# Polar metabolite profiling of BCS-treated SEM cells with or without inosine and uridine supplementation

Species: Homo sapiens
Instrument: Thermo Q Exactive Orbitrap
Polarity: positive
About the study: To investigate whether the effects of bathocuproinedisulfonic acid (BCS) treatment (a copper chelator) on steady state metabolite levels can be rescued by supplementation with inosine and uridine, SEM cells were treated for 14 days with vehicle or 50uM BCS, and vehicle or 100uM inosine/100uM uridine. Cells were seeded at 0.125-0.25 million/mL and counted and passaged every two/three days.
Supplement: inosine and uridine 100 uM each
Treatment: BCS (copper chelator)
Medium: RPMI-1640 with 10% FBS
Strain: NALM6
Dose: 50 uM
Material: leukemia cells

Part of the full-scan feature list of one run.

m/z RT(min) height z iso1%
721.505 9.59 3.3e5 - -
478.082 9.59 2.9e5 - -
160.097 9.59 1.0e5 - -
844.434 9.59 8.4e4 - -
365.082 9.60 5.9e5 - -
276.071 9.60 5.8e5 - -
283.018 9.60 4.2e5 - -
266.087 9.60 3.5e5 - -
462.361 9.60 2.4e5 - -
145.049 9.60 1.8e5 - -
260.053 9.60 1.6e5 - -
212.032 9.60 1.5e5 - -
261.037 9.60 1.4e5 - -
127.039 9.60 1.1e5 - -
133.080 9.60 1.1e5 - -
411.113 9.60 1.1e5 - -
438.220 9.60 8.8e4 - -
243.026 9.62 6.9e5 - -
184.049 9.62 4.6e5 - -
246.060 9.62 3.2e5 - -
173.201 9.62 3.0e5 - -
412.389 9.62 1.6e5 - -
142.123 9.62 9.5e4 - -
401.070 9.62 7.5e4 - -
722.508 9.64 1.6e5 - -
305.109 9.64 8.3e4 - -
189.039 9.64 7.1e4 - -
244.190 9.66 9.4e5 1 16
357.055 9.66 1.8e5 - -
492.008 9.66 1.3e5 - -
351.092 9.66 1.1e5 - -
260.076 9.68 8.6e5 - -
295.113 9.68 8.1e5 - -
213.087 9.68 7.8e5 - -
249.108 9.68 7.6e5 - -
339.103 9.68 6.8e5 - -
158.154 9.68 6.3e5 - -
444.379 9.68 5.3e5 - -
195.076 9.68 5.2e5 - -
167.082 9.68 4.0e5 - -
214.071 9.68 3.8e5 - -
185.092 9.68 3.2e5 - -
242.066 9.68 3.0e5 - -
332.061 9.68 1.8e5 - -
234.097 9.68 1.5e5 - -
302.243 9.68 1.1e5 - -
198.076 9.68 9.9e4 - -
179.064 9.68 9.9e4 - -
170.081 9.68 8.9e4 - -
408.113 9.70 1.6e5 - -
142.948 9.70 1.2e5 - -
667.122 9.72 4.1e5 1 31
146.980 9.72 1.5e5 - -
280.066 9.72 1.2e5 - -
207.061 9.74 1.2e5 - -
247.042 9.76 1.8e5 - -
206.055 9.76 1.1e5 - -
449.337 9.76 1.0e5 - -
95.060 9.76 9.0e4 - -
199.144 9.76 8.4e4 - -
478.063 9.78 2.0e5 - -
158.081 9.78 1.1e5 - -
265.103 9.78 1.0e5 - -
280.162 9.78 9.6e4 - -
598.000 9.80 3.4e5 1 38
312.092 9.80 2.9e5 - -
223.075 9.80 2.8e5 - -
442.100 9.80 2.4e5 - -
460.110 9.80 1.4e5 - -
477.368 9.80 8.8e4 - -
403.118 9.80 7.2e4 - -
326.107 9.80 7.0e4 - -
447.067 9.82 8.9e5 1 19
213.098 9.82 8.9e5 - -
347.072 9.82 7.1e5 - -
319.063 9.82 4.1e5 - -
244.079 9.82 3.7e5 - -
442.118 9.82 1.6e5 - -
112.050 9.82 1.4e5 - -
189.196 9.82 1.1e5 - -
317.047 9.84 5.5e5 - -
329.061 9.84 4.9e5 - -
324.058 9.84 4.5e5 - -
369.053 9.84 4.0e5 - -
230.027 9.84 2.2e5 - -
198.097 9.84 1.5e5 - -
373.075 9.84 9.8e4 - -
733.555 9.84 8.5e4 - -
344.227 9.84 7.3e4 - -
273.037 9.86 9.5e5 1 12
257.076 9.86 9.5e5 - -
303.082 9.86 7.6e5 - -
249.108 9.86 7.1e5 - -
289.054 9.86 6.1e5 - -
213.087 9.86 4.9e5 - -
171.005 9.86 3.4e5 - -
405.113 9.86 2.8e5 - -
273.071 9.86 2.3e5 - -
216.087 9.86 2.3e5 - -
192.987 9.86 1.7e5 - -
390.103 9.86 1.7e5 - -
130.123 9.86 1.5e5 - -
141.066 9.86 1.2e5 - -
428.384 9.86 1.2e5 - -
360.140 9.86 1.1e5 - -
175.148 9.86 8.7e4 - -
431.079 9.88 1.4e5 - -
123.080 9.88 1.0e5 - -
389.130 9.88 9.7e4 - -
232.043 9.89 7.3e5 - -
313.029 9.89 3.0e5 - -
214.032 9.89 2.7e5 - -
299.037 9.89 2.5e5 - -
234.077 9.89 2.1e5 - -
184.008 9.89 1.5e5 - -
410.373 9.89 1.3e5 - -
327.032 9.89 9.4e4 - -
205.082 9.91 3.8e5 - -
193.159 9.91 1.3e5 - -
281.026 9.91 1.3e5 - -
346.087 9.91 1.1e5 - -
491.090 9.91 1.0e5 - -
397.165 9.91 1.0e5 - -
243.061 9.91 1.0e5 - -
314.146 9.91 8.8e4 - -
318.081 9.93 3.9e5 - -
277.055 9.93 3.3e5 - -
276.155 9.93 9.5e4 - -
345.042 9.95 3.3e5 - -
489.085 9.95 2.8e5 - -
164.085 9.95 1.2e5 - -
415.084 9.95 8.6e4 - -
358.367 9.95 7.8e4 - -
340.087 9.97 7.9e5 - -
291.082 9.97 3.9e5 - -
363.032 9.97 2.5e5 - -
182.045 9.97 2.2e5 - -
400.108 9.97 9.0e4 - -
72.044 9.97 6.7e4 - -
271.044 9.99 2.2e5 - -
274.055 9.99 2.0e5 - -
482.996 9.99 1.2e5 - -
295.211 9.99 1.2e5 - -
227.055 10.01 3.8e5 - -
411.113 10.01 1.2e5 - -
170.045 10.01 8.6e4 - -
348.055 10.03 5.9e5 - -
252.993 10.03 3.3e5 - -
386.092 10.03 2.9e5 - -
200.055 10.03 2.3e5 - -
213.039 10.03 2.0e5 - -
361.076 10.03 1.6e5 - -
228.050 10.03 1.3e5 - -
297.021 10.03 1.2e5 - -
173.044 10.03 1.2e5 - -
323.060 10.03 1.0e5 - -
292.066 10.03 8.9e4 - -
183.029 10.03 8.1e4 - -
150.112 10.03 8.0e4 - -
275.039 10.05 8.7e5 1 12
305.050 10.05 8.3e5 1 17
259.044 10.05 7.5e5 - -
393.102 10.05 5.9e5 1 17
219.050 10.05 5.2e5 - -
249.060 10.05 4.4e5 - -
589.044 10.05 3.0e5 - -
167.034 10.05 2.0e5 - -
448.119 10.05 1.5e5 - -
367.098 10.05 1.4e5 - -
172.024 10.05 1.4e5 - -
396.094 10.05 1.3e5 - -
462.978 10.05 1.3e5 - -
469.000 10.05 1.2e5 - -
265.055 10.05 1.2e5 - -
313.066 10.05 1.1e5 - -
139.039 10.05 1.0e5 - -
113.023 10.05 1.0e5 - -
240.050 10.05 8.1e4 - -
175.083 10.05 7.1e4 - -
304.066 10.07 6.7e5 - -
441.066 10.07 3.4e5 - -
287.039 10.07 1.8e5 - -
458.022 10.07 1.5e5 - -
225.039 10.07 1.5e5 - -
446.022 10.07 1.1e5 - -
300.092 10.07 1.0e5 - -
169.049 10.07 9.2e4 - -
197.044 10.07 7.5e4 - -
350.071 10.09 5.8e5 - -
334.076 10.09 3.9e5 - -
368.082 10.09 2.6e5 - -
295.065 10.09 2.3e5 - -
426.068 10.09 1.4e5 - -
349.087 10.09 1.2e5 - -
189.051 10.09 9.2e4 - -
172.116 10.09 8.8e4 - -
283.175 10.09 8.1e4 - -
138.091 10.09 8.1e4 - -
163.133 10.09 7.6e4 - -
209.044 10.09 7.0e4 - -
214.091 10.11 5.5e5 - -
363.092 10.11 4.7e5 - -
734.061 10.11 3.3e5 - -
201.039 10.11 2.0e5 - -
343.039 10.11 1.9e5 - -
286.055 10.11 1.5e5 - -
452.103 10.11 1.3e5 - -
424.108 10.11 1.2e5 - -
214.099 10.11 1.1e5 - -
184.005 10.11 1.1e5 - -
212.055 10.11 9.9e4 - -
304.051 10.11 9.8e4 - -
390.103 10.11 8.1e4 - -
335.058 10.13 3.4e5 - -
258.060 10.13 2.5e5 - -
567.061 10.13 1.7e5 - -
438.095 10.13 1.4e5 - -
381.102 10.13 1.0e5 - -
331.077 10.13 7.9e4 - -
97.028 10.15 2.3e5 - -
439.020 10.15 8.3e4 - -
191.066 10.17 6.3e5 - -
330.103 10.17 2.1e5 - -
191.019 10.17 1.8e5 - -
345.081 10.17 1.2e5 - -
403.118 10.17 9.4e4 - -
368.315 10.17 7.0e4 - -
416.001 10.17 7.0e4 - -
200.040 10.18 1.8e5 - -
81.998 10.18 1.0e5 - -
143.045 10.18 7.5e4 - -
422.035 10.20 1.1e6 1 12
231.097 10.20 1.0e6 - -
239.066 10.20 9.3e5 - -
319.077 10.20 7.4e5 - -
303.082 10.20 7.1e5 - -
277.103 10.20 6.3e5 - -
249.108 10.20 5.0e5 - -
463.097 10.20 3.1e5 - -
337.171 10.20 3.0e5 - -
333.093 10.20 2.5e5 - -
241.067 10.20 1.1e5 - -
320.060 10.20 9.7e4 - -
350.326 10.20 9.0e4 - -
400.305 10.20 8.2e4 - -
164.128 10.20 7.8e4 - -
746.097 10.22 2.7e5 - -
155.034 10.22 1.3e5 - -
123.092 10.22 8.8e4 - -
812.613 10.22 8.3e4 - -
152.034 10.22 7.3e4 - -
627.948 10.24 4.4e5 1 24
176.038 10.24 3.1e5 - -
551.953 10.24 1.7e5 - -
286.076 10.24 1.5e5 - -
426.991 10.24 1.3e5 - -
207.061 10.24 1.1e5 - -
147.029 10.24 9.0e4 - -
433.331 10.24 7.5e4 - -
364.065 10.26 1.0e6 - -
165.051 10.26 1.6e5 - -
563.922 10.26 9.3e4 - -
155.010 10.26 9.2e4 - -
525.030 10.26 9.2e4 - -
526.431 10.26 8.7e4 - -
152.057 10.28 2.6e5 - -
546.999 10.28 2.0e5 - -
759.974 10.28 1.9e5 - -
589.009 10.28 1.5e5 - -
508.042 10.28 1.4e5 - -
195.977 10.28 1.3e5 - -
567.969 10.28 1.1e5 - -
564.921 10.28 8.6e4 - -
128.107 10.28 8.1e4 - -
531.970 10.30 7.5e5 1 16
280.066 10.30 1.6e5 - -
507.972 10.30 1.1e5 - -
175.043 10.30 9.3e4 - -
293.050 10.30 8.5e4 - -
274.014 10.30 8.5e4 - -
178.951 10.30 8.3e4 - -
321.057 10.30 8.2e4 - -
350.108 10.30 7.3e4 - -
753.969 10.30 6.8e4 - -
381.082 10.32 7.0e5 - -
348.070 10.32 6.8e5 - -
213.087 10.32 2.9e5 - -
366.085 10.32 2.2e5 - -
195.076 10.32 1.9e5 - -
295.113 10.32 1.6e5 - -
404.060 10.32 1.1e5 - -
116.034 10.32 1.1e5 - -
203.066 10.32 1.1e5 - -
230.175 10.32 9.1e4 - -
386.049 10.32 8.7e4 - -
399.104 10.32 8.4e4 - -
314.146 10.32 7.8e4 - -
892.288 10.32 6.9e4 - -
156.066 10.32 5.8e4 - -
870.306 10.34 9.5e4 - -
429.040 10.34 8.2e4 - -
218.046 10.34 7.5e4 - -
254.084 10.34 6.2e4 - -
319.076 10.36 4.8e5 - -
159.040 10.36 2.2e5 - -
310.076 10.36 1.4e5 - -
88.039 10.36 1.4e5 - -
216.087 10.36 1.3e5 - -
315.174 10.36 9.3e4 - -
184.067 10.38 1.7e5 - -
207.005 10.38 1.4e5 - -
212.085 10.38 8.4e4 - -
189.196 10.38 8.4e4 - -
292.066 10.38 8.4e4 - -
319.113 10.40 4.9e5 - -
199.033 10.40 3.9e5 - -
127.039 10.40 3.3e5 - -
333.057 10.40 1.6e5 - -
291.032 10.40 1.0e5 - -
438.221 10.40 7.4e4 - -
243.074 10.42 2.9e5 - -
225.016 10.44 3.0e5 - -
283.019 10.44 2.8e5 - -
247.056 10.44 2.7e5 - -
243.026 10.44 2.6e5 - -
261.037 10.44 2.5e5 - -
375.114 10.44 1.1e5 - -
123.092 10.44 8.0e4 - -
362.119 10.44 5.7e4 - -
391.044 10.46 4.4e5 1 18
172.060 10.46 2.0e5 - -
202.035 10.46 2.0e5 - -
249.071 10.46 1.8e5 - -
278.063 10.46 1.1e5 - -
134.118 10.46 7.5e4 - -
163.133 10.46 7.4e4 - -
188.128 10.46 7.2e4 - -
215.066 10.46 5.8e4 - -
387.033 10.48 2.0e5 - -
403.084 10.48 1.7e5 - -
205.082 10.48 1.5e5 - -
184.082 10.48 1.4e5 - -
463.071 10.48 1.1e5 - -
260.197 10.48 9.6e4 - -
733.077 10.48 9.0e4 - -
229.045 10.48 8.6e4 - -
744.082 10.48 8.6e4 - -
370.097 10.48 7.5e4 - -
189.051 10.48 6.7e4 - -
484.129 10.49 1.9e5 - -
398.073 10.49 1.1e5 - -
142.086 10.49 6.5e4 - -
360.113 10.51 1.0e6 1 12
305.097 10.51 3.7e5 - -
365.069 10.53 9.8e5 - -
320.108 10.53 1.1e5 - -
469.000 10.53 6.9e4 - -
307.065 10.55 6.6e5 1 13
381.042 10.55 2.5e5 - -
299.087 10.55 2.0e5 - -
458.307 10.55 1.0e5 - -
477.368 10.55 9.1e4 - -
397.165 10.55 8.8e4 - -
156.102 10.55 8.6e4 - -
463.089 10.55 8.4e4 - -
183.102 10.55 7.3e4 - -
118.065 10.55 6.6e4 - -
106.086 10.55 6.4e4 - -
431.079 10.55 6.0e4 - -
88.112 10.57 2.4e5 - -
327.079 10.57 1.9e5 - -
329.047 10.57 1.0e5 - -
390.064 10.57 8.5e4 - -
271.044 10.57 8.2e4 - -
518.257 10.57 8.0e4 - -
163.071 10.57 7.5e4 - -
419.112 10.57 5.9e4 - -
484.276 10.59 3.2e5 1 29
502.243 10.59 7.1e4 - -
153.091 10.59 6.8e4 - -
435.076 10.59 6.6e4 - -
328.109 10.59 6.0e4 - -
470.114 10.61 2.2e5 - -
475.069 10.61 1.5e5 - -
200.128 10.61 6.8e4 - -
403.118 10.61 6.7e4 - -
72.044 10.61 6.4e4 - -
164.091 10.61 5.7e4 - -
187.000 10.63 4.1e5 - -
263.087 10.63 2.7e5 - -
442.098 10.63 1.0e5 - -
705.795 10.63 9.4e4 - -
168.066 10.63 8.2e4 - -
142.050 10.63 7.3e4 - -
358.367 10.63 7.1e4 - -
131.034 10.63 6.1e4 - -
447.018 10.65 6.5e5 1 15
265.055 10.65 1.1e5 - -
451.119 10.65 1.1e5 - -
299.037 10.65 8.5e4 - -
